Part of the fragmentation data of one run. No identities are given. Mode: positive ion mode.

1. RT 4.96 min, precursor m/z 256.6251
95.0915 76
103.0559 77
117.0972 77
155.9918 70
178.9776 69
196.0695 74
200.1023 81
207.1694 72
215.1006 77
217.0750 77
218.0642 81
224.1028 69
230.1213 69
234.1048 91
239.1185 84
248.1027 100
255.0212 76
255.0928 99

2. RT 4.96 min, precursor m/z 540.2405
184.9932 12
294.1682 26
295.1839 11
311.1764 10
312.1879 14
342.1497 12
350.2113 10
360.1514 14
365.2043 13
382.2213 12
432.1987 11
434.1920 13
453.1175 10
481.2255 10
494.1960 100
495.2039 20
496.1918 33
538.2442 24

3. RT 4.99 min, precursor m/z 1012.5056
438.1768 23
448.1710 20
456.1911 17
456.2624 12
478.2321 40
480.2326 13
494.2002 30
496.2017 22
510.1690 20
512.1674 12
512.1751 20
555.1732 12
556.1735 42
557.1935 100
558.1941 14
559.1906 28
563.2116 20
774.8312 12

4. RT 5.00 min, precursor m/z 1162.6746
424.2222 10
456.2516 12
475.2244 100
475.7254 66
476.2245 92
476.7256 50
477.2235 26
477.7245 13
478.2228 8
483.2104 7
494.1959 13
702.8458 32
703.3494 21
703.8451 53
704.3473 37
704.8459 30
705.3452 22
705.8471 7

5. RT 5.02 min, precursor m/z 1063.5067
432.2101 14
438.1796 9
453.1781 8
458.2373 8
478.2333 100
479.2310 26
480.2303 38
494.1892 12
499.1483 8
517.9346 9
535.1963 9
562.1860 25
564.1819 14
565.1967 8
608.1918 44
609.1920 38
610.1960 40
611.1959 11

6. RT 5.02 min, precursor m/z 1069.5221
386.0797 6
416.2247 5
424.2320 6
436.1886 9
442.2563 5
478.2330 100
479.2371 35
480.2311 34
481.2312 6
564.1790 8
565.1823 7
608.1982 5
609.1991 9
610.1946 6
611.1812 8
612.1724 6
612.2418 6
617.1556 8

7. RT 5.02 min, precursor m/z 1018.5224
276.9823 11
368.1622 16
460.1647 11
478.2347 100
479.2341 24
480.2306 53
481.2311 12
488.1530 12
496.1904 30
514.1716 11
544.8881 11
558.1933 24
559.1947 23
561.3276 12
563.2116 27
565.2053 31
1005.4879 12
1015.4346 14

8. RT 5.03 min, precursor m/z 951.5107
454.4032 7
456.2524 8
458.2237 6
468.1730 9
478.2355 35
479.2368 11
480.2313 8
492.2138 15
493.2671 6
494.2047 100
495.2117 27
496.2068 55
497.1364 6
497.2091 22
498.2125 10
498.2384 9
696.3772 6
718.8519 7

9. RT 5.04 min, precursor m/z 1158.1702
456.2501 12
475.2244 100
475.7241 63
476.2240 79
476.7272 36
477.2243 23
477.7209 12
494.2005 7
696.8674 5
702.8466 20
703.3454 30
703.8455 34
704.3472 33
704.8474 19
705.3431 11
705.8491 6
931.9713 5
932.4679 5

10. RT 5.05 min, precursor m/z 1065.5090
355.6661 6
432.1949 8
433.2062 7
434.1990 8
454.1741 9
478.2324 100
478.2930 8
479.2361 18
480.2318 18
481.2227 12
495.2015 6
517.1931 6
562.1816 8
563.1909 7
564.1794 8
608.1900 23
609.1937 10
610.1902 17

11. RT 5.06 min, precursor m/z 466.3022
194.0380 42
202.0437 40
305.2169 41
316.1455 41
336.1016 38
340.2182 43
360.8842 45
372.4577 39
388.2469 70
406.2125 44
423.2015 52
424.2175 55
434.2443 47
441.7072 43
448.2259 46
452.7580 44
456.2496 100
457.2599 46

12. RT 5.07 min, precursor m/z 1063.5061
353.1669 9
432.2086 19
478.2299 100
479.2351 21
480.2248 52
494.1955 11
496.1880 12
509.1820 11
562.1883 19
563.1821 14
564.1805 13
606.1867 15
606.3265 9
608.1911 67
609.1841 30
610.1884 32
611.1916 10
612.3584 9

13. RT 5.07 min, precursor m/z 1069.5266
420.2850 5
434.1970 7
478.2321 100
479.2394 19
480.2303 33
481.2305 11
505.2070 5
563.1875 5
564.1683 7
574.2137 5
608.1914 8
609.1865 5
610.1809 12
611.3100 4
612.2354 6
614.8624 5
615.2180 4
617.8315 5

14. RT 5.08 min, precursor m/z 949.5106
117.1532 6
348.6529 6
380.1624 6
428.6936 6
456.1853 7
478.2340 13
479.2363 8
480.2324 19
481.2256 10
492.2440 12
492.3108 8
493.2419 8
494.2071 100
495.2092 36
496.2058 51
496.7226 6
497.2076 10
498.2010 12

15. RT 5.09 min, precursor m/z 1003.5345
434.1866 4
478.2324 100
479.2354 25
480.2311 35
481.2332 15
482.2308 5
542.2040 6
546.2183 8
547.2351 7

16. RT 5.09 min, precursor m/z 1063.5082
355.8012 9
432.1888 19
438.1685 9
456.1859 7
478.2328 100
479.2305 18
480.2048 10
480.2362 18
481.2382 11
494.1874 9
520.2385 8
562.1870 29
563.1842 12
564.1924 8
565.2046 8
608.1931 46
609.2051 11
610.1876 37

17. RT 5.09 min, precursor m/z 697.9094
274.2170 11
410.1770 9
424.2249 11
438.1702 13
444.1535 8
456.2560 13
458.2224 12
467.7341 9
468.7393 17
469.2412 14
469.7444 9
470.2474 17
474.8221 9
475.2247 100
475.7268 19
476.2257 19
494.1973 10
696.3533 9

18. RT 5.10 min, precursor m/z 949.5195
280.7802 5
362.2599 5
428.3234 5
440.1761 8
476.7362 10
478.2350 15
480.2314 7
492.2466 14
493.2386 10
494.2062 100
495.2128 33
496.2026 34
497.2091 15
498.2057 7
498.2429 7
499.2037 5
679.8505 5
718.8670 5

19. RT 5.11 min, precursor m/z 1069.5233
121.0646 7
123.8856 5
198.1990 5
432.0342 6
440.1664 5
478.2325 100
479.2388 29
480.2289 46
481.2367 10
562.1844 8
564.1898 6
608.1921 7
609.1942 5
610.1901 13
611.3460 5
612.1974 6
614.2152 7
703.3628 5

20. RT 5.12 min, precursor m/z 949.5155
147.0441 7
284.1583 7
424.2243 7
433.2074 8
456.2552 13
457.2751 6
460.2202 9
478.2344 26
479.2346 12
480.2285 14
486.2028 7
492.2472 21
493.2506 8
494.2060 100
495.2120 50
496.2062 44
497.2108 11
498.2039 10

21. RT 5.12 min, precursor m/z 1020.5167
375.0206 9
424.9167 9
445.8373 10
478.2323 100
479.2369 30
480.2320 70
481.2347 12
481.3447 9
482.2270 9
494.2102 10
495.1961 11
560.1840 20
560.2913 9
562.2072 11
563.2173 18
564.0090 9
582.2059 9
641.7419 10

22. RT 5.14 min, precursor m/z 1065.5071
416.9512 7
425.0065 7
478.2325 100
479.2387 36
479.3293 8
480.1836 9
480.2283 12
480.2718 12
494.2014 7
495.2097 10
516.2002 8
526.0369 8
562.1829 12
564.1852 10
608.1893 80
609.2029 9
610.1987 14
615.1989 10

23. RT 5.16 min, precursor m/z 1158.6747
456.2487 9
460.8812 6
475.2227 100
475.7265 55
476.2225 86
476.7237 40
477.2240 40
477.7257 13
494.1951 11
702.8508 35
702.9235 6
703.3488 17
703.8463 40
704.3408 25
704.8442 17
705.3552 9
706.3460 6
932.4682 6

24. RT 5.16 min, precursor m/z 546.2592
167.9973 5
185.0394 5
196.1086 5
312.1849 5
330.1781 5
413.1563 5
440.1573 5
448.1798 5
450.1704 8
478.2328 100
478.2944 5
479.2369 38
480.2301 42
481.2278 7
481.3001 5
497.1842 6
526.2465 6
528.7646 6

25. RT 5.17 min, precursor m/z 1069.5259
260.0894 8
478.2344 100
478.3622 9
479.2379 38
479.3071 8
480.2259 33
481.1575 8
481.2321 16
493.1547 8
494.2018 8
610.1898 15
612.1760 8
613.3056 8
615.1703 9
616.2452 8
620.1537 8
628.2124 8
935.4611 8

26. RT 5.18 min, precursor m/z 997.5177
432.1969 10
433.1948 8
438.1713 13
440.1671 6
457.1836 6
478.2327 72
479.2368 13
480.2300 16
494.1962 24
495.2017 14
496.1953 16
497.1979 6
540.2023 100
541.2057 31
542.2015 35
542.3406 6
543.2022 6
546.2194 10

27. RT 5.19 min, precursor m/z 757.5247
289.0658 67
303.2592 94
336.1853 74
426.2372 67
428.9076 74
432.2274 81
434.1840 68
473.1966 100
475.2202 76
478.2302 83
480.2184 63
510.2285 81
524.1891 72
526.1683 65
667.5312 72
696.4643 65
708.3725 65

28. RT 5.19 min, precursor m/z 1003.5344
352.3520 4
441.1655 4
478.2320 100
479.2346 26
480.2296 45
481.2322 8
482.2324 6
542.1925 7
543.2034 5
544.2045 5
546.2248 14

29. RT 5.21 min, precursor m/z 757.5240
274.1444 29
295.1607 32
421.2242 34
452.2079 29
457.2707 26
474.1978 36
478.2361 100
480.2281 29
482.2350 26
494.2023 33
504.2013 66
504.7112 37
526.2558 27
530.7022 27
531.2295 47
562.2940 32
584.3099 29
722.3495 27

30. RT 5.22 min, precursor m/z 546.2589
199.0877 5
263.1310 5
294.1872 5
406.4254 5
426.2214 5
440.1700 8
445.1562 5
446.2779 5
475.2210 7
476.1714 7
476.2148 5
478.2314 100
479.2334 23
480.2307 36
481.2367 12
494.1851 5
497.1888 7
505.2209 6

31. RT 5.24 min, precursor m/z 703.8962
200.0472 6
424.2213 30
426.2228 13
432.1962 16
438.1780 10
439.1691 6
456.2504 8
457.2524 10
458.2429 7
475.2233 100
475.7287 48
476.2255 58
476.7233 27
477.2220 36
477.7212 11
478.2407 7
494.1952 15
496.1979 6

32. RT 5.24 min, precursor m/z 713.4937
137.0832 52
218.0883 63
259.1185 47
294.1501 54
342.1523 52
424.2249 79
426.2195 56
440.1664 53
442.1684 55
456.2505 71
478.2339 52
482.6990 48
483.2090 52
483.7119 100
484.2214 77
484.7150 85
486.1930 56
668.1401 47

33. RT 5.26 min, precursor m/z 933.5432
478.2355 100
479.2376 26
480.2321 33
481.2336 7

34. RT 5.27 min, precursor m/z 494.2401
151.1102 58
220.9127 59
222.1588 64
242.2828 100
260.0660 65
312.1856 56
315.1884 60
341.9501 54
351.6961 60
353.7067 56
354.2046 51
366.1035 59
424.1707 59
444.1836 50
449.2009 58
463.2434 51
466.2333 56
485.3127 62

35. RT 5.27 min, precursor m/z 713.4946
144.1451 78
205.1562 75
207.1361 62
244.1207 65
252.0564 72
281.1542 78
336.0588 69
396.2214 63
437.9238 72
457.2498 100
458.2474 99
480.2541 82
483.2205 81
483.7137 76
484.2202 71
484.7518 72
509.2733 66
532.1252 71

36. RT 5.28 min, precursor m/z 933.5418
478.2351 100
479.2366 26
480.2319 31
481.2340 7

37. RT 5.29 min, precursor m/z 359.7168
100.0782 5
161.1288 6
183.0340 5
206.1006 5
220.1000 5
239.1192 5
241.0917 6
248.1031 7
249.1111 5
257.1027 8
279.1930 100
280.1586 6
280.1965 60
301.9897 6
313.1708 7
329.1383 6
357.1279 5
358.1248 5

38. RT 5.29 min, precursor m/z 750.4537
294.1733 27
360.1612 51
368.1685 17
374.2021 25
398.1833 17
410.1807 30
420.1629 25
432.1978 100
433.1957 32
434.1937 21
438.1715 71
439.1766 22
440.1678 35
456.1848 21
478.2346 43
494.1975 96
495.2014 27
512.2188 19

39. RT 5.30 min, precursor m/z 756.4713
301.1741 40
302.1786 7
478.2317 100
479.2371 24
480.2299 32
481.2331 9
752.4055 4

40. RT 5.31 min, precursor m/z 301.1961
110.0951 32
121.0666 41
157.1100 42
188.8102 56
196.1144 32
202.0553 32
207.0642 34
207.1787 37
208.1795 42
239.0956 41
254.2564 45
255.2028 39
262.9052 32
263.1731 38
281.1404 100

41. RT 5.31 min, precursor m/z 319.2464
93.0802 24
100.1298 17
104.1378 16
203.0578 16
211.0547 25
227.0859 21
237.0831 17
251.0492 19
269.1435 28
274.1115 18
279.1887 20
284.1613 17
285.1551 17
287.1661 18
301.1702 22
301.2116 100
305.1797 18
317.1197 24

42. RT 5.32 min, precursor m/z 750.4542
295.1584 32
301.1754 25
312.1855 23
342.1502 35
360.1591 25
392.2141 22
410.1758 23
412.1714 24
432.1956 95
433.2015 25
434.1959 67
438.1707 100
439.1717 27
440.1694 37
456.1855 36
478.2329 55
494.1958 75
496.1971 33

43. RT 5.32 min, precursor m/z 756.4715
301.1749 40
302.1757 8
478.2323 100
479.2353 29
480.2297 29
481.2363 7
752.3967 5
753.4083 4

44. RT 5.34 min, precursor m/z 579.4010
140.0860 17
170.0902 18
249.1544 16
278.1652 16
279.1974 33
280.1969 67
290.0987 16
301.1732 100
302.1729 35
319.2196 45
320.2282 22
321.1254 86
321.2273 20
322.0931 16
322.1353 19
547.3001 16
573.5702 16
576.4072 22

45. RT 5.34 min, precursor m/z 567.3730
166.9774 16
205.0709 16
233.1006 21
278.0984 17
279.1042 100
280.1118 29
297.1151 57
298.1201 26
311.1287 24
329.1418 29
342.1489 23
344.1288 17
502.2764 18
533.3129 16
534.3032 19
535.3070 80
536.3120 47
565.3347 18

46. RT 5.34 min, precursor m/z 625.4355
121.0621 39
263.1290 32
295.1616 59
296.1664 42
313.1711 48
317.1653 35
331.1779 54
333.1749 55
371.1618 48
374.1724 33
475.2276 34
475.7198 53
476.2186 41
477.7180 34
547.5701 43
551.3627 100
575.1821 32
590.4921 34

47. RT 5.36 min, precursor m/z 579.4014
179.0283 16
220.0286 15
279.1941 57
280.1959 41
282.8677 16
289.1506 14
293.0855 15
301.1767 100
302.1754 15
319.2282 16
320.2265 18
321.1297 40
322.1308 23
341.1695 20
480.2397 17
557.3710 21
562.3286 15
576.3994 26

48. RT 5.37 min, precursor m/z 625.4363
260.2017 35
282.1252 34
295.1544 100
302.1757 35
303.1243 36
313.1719 61
331.1768 45
349.2291 34
369.1433 36
371.1653 49
444.9208 47
475.2303 38
476.2162 83
479.2416 37
499.7519 36
551.3566 86
552.3660 49
567.8705 34

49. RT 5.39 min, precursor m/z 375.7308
109.1035 5
156.0343 6
166.0327 6
206.1261 6
239.1127 9
244.8453 5
248.1051 22
257.1075 23
258.1070 13
262.1476 11
279.1924 100
280.1958 15
296.1599 7
313.1685 11
359.6897 32
360.1965 23
360.6923 16
361.6958 9

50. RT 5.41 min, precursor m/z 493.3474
128.0618 55
175.0282 53
181.0204 49
215.0835 60
217.0696 49
227.1370 49
230.1060 63
241.0862 60
243.1235 49
263.9356 64
279.1935 100
280.2038 50
287.1412 50
296.1772 53
382.1888 53
405.0951 55
453.7286 64
460.1900 53

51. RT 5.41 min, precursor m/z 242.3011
50.0466 58
97.1026 74
112.0708 69
119.0152 79
130.1555 63
148.1429 100
156.0220 71
165.0548 71
177.0823 58
182.0714 58
198.1092 71
199.0991 82
207.1760 58
224.1420 94

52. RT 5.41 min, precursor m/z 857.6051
225.9749 9
274.1908 8
281.1372 9
294.2147 8
301.1737 100
302.1816 15
313.1705 8
364.2968 9
396.2527 10
405.1031 8
478.2260 14
479.2430 9
480.2268 18
496.1781 9
557.3932 10
577.2802 9
594.3970 8
598.3442 9

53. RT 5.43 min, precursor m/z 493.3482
136.0090 46
155.0674 72
156.0771 45
185.0888 45
195.1378 47
235.1287 88
243.1206 100
279.1846 57
288.1574 51
335.1219 51
350.2013 50
351.6700 47
363.1473 48
381.1943 64
409.7264 51
413.2099 52
415.9082 54
442.5411 45

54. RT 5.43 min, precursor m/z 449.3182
136.9389 55
161.0606 53
162.0495 46
199.0928 60
245.0543 63
263.1386 62
281.1432 47
295.1635 78
307.9913 49
311.0440 55
313.1638 53
325.1756 53
337.1635 100
397.1845 54
420.1843 51
420.2903 55
447.2251 52
447.2860 54

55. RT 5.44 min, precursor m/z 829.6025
301.1756 23
361.2273 14
375.1750 8
377.2050 9
379.2096 8
416.9762 8
475.2175 10
479.2410 8
494.1992 8
495.2084 8
551.3643 8
572.6239 12
573.3432 100
573.7482 8
574.3469 32
575.3489 17
579.3596 23
697.3597 9

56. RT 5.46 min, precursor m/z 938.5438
478.2337 100
479.2362 54
480.2314 100
481.2328 27
482.2387 7

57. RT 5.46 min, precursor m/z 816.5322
361.2344 10
478.2325 100
479.2353 23
480.2305 26
481.2331 7

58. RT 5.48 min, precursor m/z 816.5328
361.2338 18
478.2324 100
479.2350 27
480.2290 27
481.2348 6

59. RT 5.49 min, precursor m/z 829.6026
239.0359 7
289.1410 7
301.1728 19
361.2362 25
439.2024 7
446.8545 7
477.0842 7
478.2367 18
494.2058 17
494.2455 8
496.2055 22
497.2118 8
498.2104 7
573.3420 100
574.3469 35
575.3356 8
579.4577 8
705.6970 8

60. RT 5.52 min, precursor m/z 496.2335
146.0563 18
212.1086 27
239.1161 24
242.2811 18
279.1956 21
280.2173 22
281.2008 22
309.7888 19
311.1211 20
334.6703 18
350.7264 20
417.1223 18
431.1279 38
446.8210 19
465.2841 18
493.3151 83
494.2078 100
494.3177 43

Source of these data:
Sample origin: Cyanobacteria
Instrument: maXis
Preparation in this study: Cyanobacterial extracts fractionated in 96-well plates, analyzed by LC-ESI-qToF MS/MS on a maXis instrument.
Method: LC-ESI-qToF MS/MS, maXis
Data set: Cyanobacteria
